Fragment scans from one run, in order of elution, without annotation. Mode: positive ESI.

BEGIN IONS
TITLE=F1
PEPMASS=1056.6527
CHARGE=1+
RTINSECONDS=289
81.0340 49
83.0497 4
87.0446 15
97.0290 8
99.0445 4
101.0602 4
109.0287 69
111.0444 11
113.0602 4
115.0755 9
117.0912 23
127.0390 7
127.0757 4
139.0756 19
143.0700 7
149.0595 3
151.0753 4
155.0705 5
157.0857 3
167.0702 100
169.0856 5
175.1330 7
185.0809 29
201.1126 4
207.1016 4
225.1119 25
243.1226 29
259.1530 4
283.1530 3
301.1643 43
359.2061 23
417.2466 5
END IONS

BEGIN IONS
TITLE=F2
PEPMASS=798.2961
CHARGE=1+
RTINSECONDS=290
89.0602 17
116.1073 7
133.0864 3
149.0233 43
193.0495 43
237.0753 5
264.1233 3
281.1020 10
308.1504 4
544.2192 2
798.2963 100
END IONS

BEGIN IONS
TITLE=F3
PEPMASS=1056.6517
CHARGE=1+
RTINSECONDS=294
81.0340 45
87.0447 14
97.0287 12
99.0441 5
101.0599 3
109.0287 72
111.0443 14
113.0596 7
115.0755 9
117.0910 30
121.0649 3
125.0230 4
127.0390 10
139.0752 15
143.0702 7
153.9706 3
155.0701 5
157.0857 4
167.0701 100
169.0857 4
175.1330 12
185.0806 40
201.1120 4
207.1015 4
217.2195 3
225.1115 32
243.1227 35
301.1642 52
310.1231 3
359.2057 22
381.3469 3
417.2457 8
740.4715 4
900.3866 3
END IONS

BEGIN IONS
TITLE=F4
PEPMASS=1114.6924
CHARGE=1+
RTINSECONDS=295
81.0340 47
87.0445 13
93.0702 3
97.0287 9
109.0287 68
111.0444 9
113.0600 3
115.0751 12
117.0912 18
127.0389 7
139.0753 18
143.0704 5
149.0599 4
167.0701 100
175.1329 6
185.0808 20
207.1019 5
225.1116 22
243.1228 18
259.1531 4
301.1640 34
359.2063 31
417.2477 12
END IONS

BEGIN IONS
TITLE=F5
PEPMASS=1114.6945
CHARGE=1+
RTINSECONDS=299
81.0340 45
87.0445 12
97.0290 10
99.0444 4
101.0603 4
109.0287 76
111.0443 9
113.0600 4
115.0757 11
117.0912 22
121.0650 5
127.0391 6
139.0754 15
143.0704 5
167.0702 100
169.0857 5
175.1326 9
185.0808 24
201.1120 3
207.1016 5
225.1119 26
243.1225 18
301.1642 33
359.2062 27
417.2488 7
END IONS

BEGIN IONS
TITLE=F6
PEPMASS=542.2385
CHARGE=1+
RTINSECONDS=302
87.0447 2
89.0600 1
91.9498 1
133.0863 1
135.0804 2
147.0808 3
161.0960 4
162.0993 3
163.1024 1
164.0930 30
175.1118 9
176.1151 7
177.1009 11
177.1182 4
187.0222 1
189.1273 3
190.1310 2
191.1342 1
192.9794 1
195.1518 1
204.1251 2
206.1030 4
220.1191 1
246.1941 3
247.1983 2
305.8421 1
305.8724 2
305.8995 2
305.9281 2
392.2798 2
393.2831 14
394.2860 17
395.2885 27
395.3373 2
504.2612 5
542.2347 100
END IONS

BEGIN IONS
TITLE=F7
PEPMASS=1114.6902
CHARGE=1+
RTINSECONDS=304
81.0340 49
83.0498 3
87.0444 16
95.0496 3
97.0288 10
97.0651 5
99.0446 4
101.0598 7
109.0287 74
111.0446 16
113.0601 4
115.0755 12
117.0913 29
127.0391 9
139.0751 16
143.0706 5
151.0752 3
155.0706 5
167.0702 100
175.1325 14
185.0810 32
207.1017 5
225.1119 22
243.1226 25
259.1539 4
283.1538 6
301.1643 41
359.2057 30
417.2473 10
END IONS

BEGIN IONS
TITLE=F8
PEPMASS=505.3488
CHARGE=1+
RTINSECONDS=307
147.0803 4
161.0959 11
175.1116 8
189.1272 6
234.1293 8
245.1897 8
358.2547 100
445.2754 3
505.3442 29
END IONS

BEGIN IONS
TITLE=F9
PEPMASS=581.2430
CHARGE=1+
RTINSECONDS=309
89.0602 36
90.0635 8
133.0861 6
149.0233 100
150.0266 41
151.0282 7
175.1115 5
189.1273 3
193.0494 40
194.0530 25
195.0549 4
237.0761 12
238.0784 11
281.1016 20
282.1053 23
283.1103 4
305.8857 4
392.2799 12
430.1211 5
434.2907 3
474.1470 9
475.1509 7
581.2361 11
END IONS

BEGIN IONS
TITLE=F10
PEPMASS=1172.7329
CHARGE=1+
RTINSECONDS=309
81.0340 49
83.0494 4
87.0447 14
97.0288 6
97.0651 3
99.0444 4
101.0602 5
109.0287 100
111.0443 9
115.0756 15
117.0912 35
121.0650 4
127.0391 5
139.0755 15
143.0698 5
149.0599 5
151.0759 4
167.0701 91
169.0860 5
175.1329 8
185.0806 26
207.1010 5
225.1119 31
243.1225 15
283.1534 6
301.1638 30
359.2065 25
417.2473 13
END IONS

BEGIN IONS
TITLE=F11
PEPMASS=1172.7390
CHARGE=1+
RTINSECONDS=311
81.0341 52
87.0445 15
93.0705 4
97.0287 7
101.0599 6
109.0287 98
111.0444 12
113.0599 4
115.0756 14
117.0912 36
121.0650 5
127.0389 6
139.0754 18
143.0703 4
149.0598 5
151.0750 5
155.0698 4
167.0702 100
169.0857 5
175.1331 14
185.0809 24
207.1010 4
225.1119 34
243.1226 21
283.1542 5
301.1644 33
359.2062 36
417.2495 14
475.2881 4
END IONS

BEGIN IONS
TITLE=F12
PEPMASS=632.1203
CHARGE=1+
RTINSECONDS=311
75.0447 8
113.0600 6
115.0756 19
116.9636 14
117.0912 15
133.0860 14
160.9892 15
173.1171 15
177.9917 19
178.9999 100
191.1273 11
193.9658 7
196.0026 15
204.0075 12
205.0154 21
211.9763 9
222.0183 57
237.9922 7
247.9762 19
248.0331 9
249.1697 8
255.9659 8
264.0076 46
266.9584 8
277.9868 28
307.9974 37
309.0050 11
326.0080 36
335.0202 8
352.0229 22
353.0318 12
396.0499 83
397.0576 55
440.0774 15
589.0989 7
632.1176 34
END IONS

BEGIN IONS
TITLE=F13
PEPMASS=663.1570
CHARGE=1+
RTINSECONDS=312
100.9913 5
119.0018 6
145.0170 18
163.0277 61
181.0383 11
249.0066 5
293.0328 21
311.0436 16
319.0482 3
337.0606 5
381.0854 100
END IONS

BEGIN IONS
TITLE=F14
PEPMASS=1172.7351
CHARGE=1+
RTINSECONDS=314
81.0340 52
83.0499 4
87.0445 14
95.0500 4
97.0289 11
101.0600 5
109.0287 100
111.0445 11
115.0756 18
117.0912 37
121.0653 4
127.0394 8
139.0751 15
143.0704 5
155.0697 4
167.0701 99
169.0864 6
175.1322 11
185.0808 31
207.1015 6
225.1120 28
243.1222 19
283.1547 6
301.1646 30
305.8797 5
305.9070 3
341.1954 5
359.2058 25
417.2471 12
END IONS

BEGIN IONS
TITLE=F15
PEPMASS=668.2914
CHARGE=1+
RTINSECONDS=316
89.0602 69
133.0860 41
149.0233 100
150.0268 5
177.1122 4
193.0495 39
194.0533 3
237.0754 22
281.1016 37
305.8600 4
325.1298 9
429.1171 3
473.1427 15
517.1708 13
END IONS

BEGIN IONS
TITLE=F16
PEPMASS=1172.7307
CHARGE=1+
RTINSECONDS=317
81.0340 53
86.9993 3
87.0445 17
93.0325 4
97.0289 12
101.0597 4
109.0287 100
111.0443 18
115.0755 22
117.0910 38
121.0654 4
125.0229 7
127.0388 9
139.0755 17
143.0699 5
149.0595 8
167.0701 99
169.0848 4
175.1325 14
177.8834 4
185.0805 33
207.1026 7
225.1118 37
243.1224 25
283.1530 6
301.1640 44
317.1936 5
359.2058 27
417.2493 19
END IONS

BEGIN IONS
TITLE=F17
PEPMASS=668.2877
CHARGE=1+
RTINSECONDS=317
87.0444 4
89.0602 55
90.0633 5
133.0858 32
149.0232 100
150.0266 6
177.1121 5
193.0497 31
194.0530 4
237.0755 18
238.0782 4
281.1016 32
282.1044 3
305.8983 4
325.1265 7
332.2579 3
473.1429 8
479.3495 6
517.1724 11
END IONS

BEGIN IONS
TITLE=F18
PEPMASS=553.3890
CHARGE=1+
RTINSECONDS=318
147.0802 6
149.0231 3
161.0959 33
175.1116 25
189.1273 8
203.1430 6
259.2054 5
364.2476 6
406.2951 100
END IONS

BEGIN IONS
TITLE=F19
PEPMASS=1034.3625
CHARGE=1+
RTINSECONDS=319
89.0602 34
116.1073 19
133.0858 4
149.0232 91
177.0549 3
193.0494 100
237.0751 9
264.1228 4
281.1012 12
308.1479 8
430.3865 4
544.2114 4
563.5302 4
595.0083 4
1034.3649 53
END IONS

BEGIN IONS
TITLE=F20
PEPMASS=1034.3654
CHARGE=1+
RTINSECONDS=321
89.0602 36
116.1069 18
133.0867 3
149.0232 98
193.0494 100
237.0758 8
281.1020 14
308.1493 4
634.7030 3
798.3149 4
1034.3633 55
END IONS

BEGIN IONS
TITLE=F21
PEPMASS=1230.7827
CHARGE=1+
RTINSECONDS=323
81.0340 46
87.0447 11
95.0496 4
97.0286 9
99.0442 4
101.0604 3
109.0287 100
111.0443 11
115.0755 18
117.0913 32
121.0648 4
127.0391 5
139.0754 13
143.0700 5
151.0757 3
167.0702 73
169.0853 3
175.1332 9
185.0812 22
207.1014 8
225.1120 24
227.1290 4
243.1232 14
259.1545 3
283.1538 5
301.1646 22
359.2059 26
417.2477 15
475.2877 6
719.0446 3
726.4985 4
1118.2761 4
END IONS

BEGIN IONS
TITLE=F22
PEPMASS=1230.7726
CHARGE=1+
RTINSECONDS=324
79.8852 3
81.0340 53
87.0445 14
91.9255 4
95.0496 6
97.0287 10
100.9360 4
101.0603 5
109.0287 100
111.0442 7
115.0754 20
117.0912 30
127.0391 8
139.0750 18
143.0711 3
149.0600 5
151.0748 5
155.0701 5
159.1646 3
167.0701 95
175.1329 10
180.1616 4
185.0807 22
207.1008 4
225.1118 31
243.1220 20
266.2071 4
283.1544 4
301.1639 27
306.7842 4
338.9569 4
359.2064 25
400.7242 3
417.2470 14
475.2906 6
END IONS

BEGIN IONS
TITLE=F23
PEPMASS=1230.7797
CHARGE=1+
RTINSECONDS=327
81.0340 41
87.0444 12
90.9728 4
97.0289 9
109.0287 100
111.0442 9
113.0598 6
115.0755 16
117.0913 32
127.0391 5
139.0752 14
158.8776 4
167.0703 81
175.1325 8
185.0811 22
207.1026 7
213.0164 4
213.1776 4
225.1133 30
243.1228 14
251.1839 5
283.1545 5
301.1644 20
324.3465 4
359.2053 21
388.4655 4
391.7080 4
417.2478 8
446.1509 5
984.4086 5
END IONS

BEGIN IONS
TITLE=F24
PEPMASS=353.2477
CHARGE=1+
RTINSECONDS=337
83.0858 7
90.9769 4
95.0858 14
105.0701 5
120.0658 33
121.0689 5
143.0855 18
145.1012 12
157.1013 14
169.1017 6
183.1171 7
185.1325 8
193.1008 6
197.1324 7
199.1482 9
209.1322 12
211.1488 5
223.1474 6
225.1637 13
227.1432 11
235.1482 48
237.1636 5
245.1537 27
247.1459 5
249.1636 10
253.1581 45
261.1622 8
271.1691 67
285.1848 16
297.1843 28
305.7690 11
305.7978 10
307.2428 7
317.2271 41
335.2368 54
353.2429 100
END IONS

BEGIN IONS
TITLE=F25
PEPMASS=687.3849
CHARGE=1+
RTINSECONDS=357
87.0444 5
105.0701 4
133.1008 4
147.0805 12
147.1163 3
161.0961 50
175.1116 34
189.1273 16
193.0494 4
203.1430 5
245.1899 9
305.8732 4
305.9006 3
392.2793 100
540.2960 30
END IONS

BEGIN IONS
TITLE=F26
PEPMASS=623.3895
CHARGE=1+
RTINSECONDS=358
87.0445 4
105.0701 4
147.0803 13
161.0959 37
175.1116 55
189.1272 18
203.1429 4
245.1897 11
434.2898 100
END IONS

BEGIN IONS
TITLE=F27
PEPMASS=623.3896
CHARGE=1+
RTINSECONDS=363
87.0445 4
105.0702 3
147.0803 13
161.0959 37
175.1116 25
189.1272 18
203.1429 5
245.1897 11
434.2898 100
END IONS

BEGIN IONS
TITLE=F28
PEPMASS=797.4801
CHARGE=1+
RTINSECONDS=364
87.0444 5
105.0701 4
119.0855 4
147.0804 14
161.0960 42
175.1117 30
189.1273 17
203.1432 5
245.1902 11
372.2500 10
392.2792 100
650.3901 28
END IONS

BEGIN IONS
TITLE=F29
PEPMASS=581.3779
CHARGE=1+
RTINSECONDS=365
87.0446 4
147.0804 13
161.0960 44
175.1116 32
189.1272 18
203.1426 4
245.1897 11
392.2791 100
434.2898 43
END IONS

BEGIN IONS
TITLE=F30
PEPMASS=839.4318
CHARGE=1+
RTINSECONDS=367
147.0804 6
161.0960 24
171.0627 15
175.1116 21
189.1271 11
245.1901 7
319.0784 36
332.2583 9
374.2684 19
414.2613 100
448.1574 60
563.2621 3
692.3402 41
END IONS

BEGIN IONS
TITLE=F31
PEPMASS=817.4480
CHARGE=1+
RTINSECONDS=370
87.0445 6
105.0702 4
119.0856 4
133.1011 3
147.0803 13
161.0959 43
175.1116 32
189.1272 17
203.1428 4
245.1897 11
374.2684 4
392.2791 100
670.3582 25
END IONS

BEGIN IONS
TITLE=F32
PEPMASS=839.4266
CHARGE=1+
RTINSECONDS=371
147.0803 6
161.0959 18
171.0628 5
175.1118 15
189.1272 11
245.1902 6
319.0780 8
332.2585 9
374.2678 8
414.2612 100
434.2903 10
448.1571 18
610.3328 3
650.3845 6
692.3412 22
END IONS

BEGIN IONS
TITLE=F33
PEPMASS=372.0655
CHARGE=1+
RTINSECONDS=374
98.9845 100
174.9920 38
176.9888 4
250.9999 21
327.0079 7
END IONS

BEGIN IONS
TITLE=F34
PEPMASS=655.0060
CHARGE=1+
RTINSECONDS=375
98.9844 100
174.9919 30
176.9888 6
250.9997 14
252.9967 7
327.0075 3
329.0044 3
END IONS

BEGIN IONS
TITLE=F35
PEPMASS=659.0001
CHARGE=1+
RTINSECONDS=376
98.9845 100
174.9920 19
176.9889 17
250.9998 4
252.9968 12
254.9937 4
END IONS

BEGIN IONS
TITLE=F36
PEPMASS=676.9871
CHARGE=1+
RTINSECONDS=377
98.9846 29
117.0912 5
139.0154 6
174.9920 5
176.9889 4
252.9970 4
272.9818 21
274.9785 10
348.9898 100
350.9869 96
END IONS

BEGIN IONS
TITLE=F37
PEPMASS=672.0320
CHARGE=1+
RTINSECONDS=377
98.9845 100
174.9920 42
176.9888 7
250.9998 25
252.9969 13
327.0077 19
329.0047 19
END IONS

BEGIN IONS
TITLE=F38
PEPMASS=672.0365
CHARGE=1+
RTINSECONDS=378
98.9845 100
174.9920 41
176.9890 8
250.9998 25
252.9969 12
327.0077 19
329.0047 18
END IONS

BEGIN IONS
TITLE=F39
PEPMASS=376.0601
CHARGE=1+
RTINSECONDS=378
98.9845 100
174.9921 13
176.9890 26
203.1065 4
252.9968 15
254.9938 8
331.0022 9
END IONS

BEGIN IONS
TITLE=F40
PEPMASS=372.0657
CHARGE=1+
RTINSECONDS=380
98.9846 100
174.9921 39
250.9999 20
327.0076 9
END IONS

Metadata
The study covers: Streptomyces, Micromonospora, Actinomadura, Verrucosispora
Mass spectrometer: Q Exactive
Study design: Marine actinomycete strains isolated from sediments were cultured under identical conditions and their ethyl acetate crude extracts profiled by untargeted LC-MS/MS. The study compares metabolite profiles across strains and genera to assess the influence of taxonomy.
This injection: medium: medium A1; strain: PTE-014; extract: ethyl acetate; method: Q Exactive, C18, positive mode; material: bacterial culture crude extract; time: 7 days
Title: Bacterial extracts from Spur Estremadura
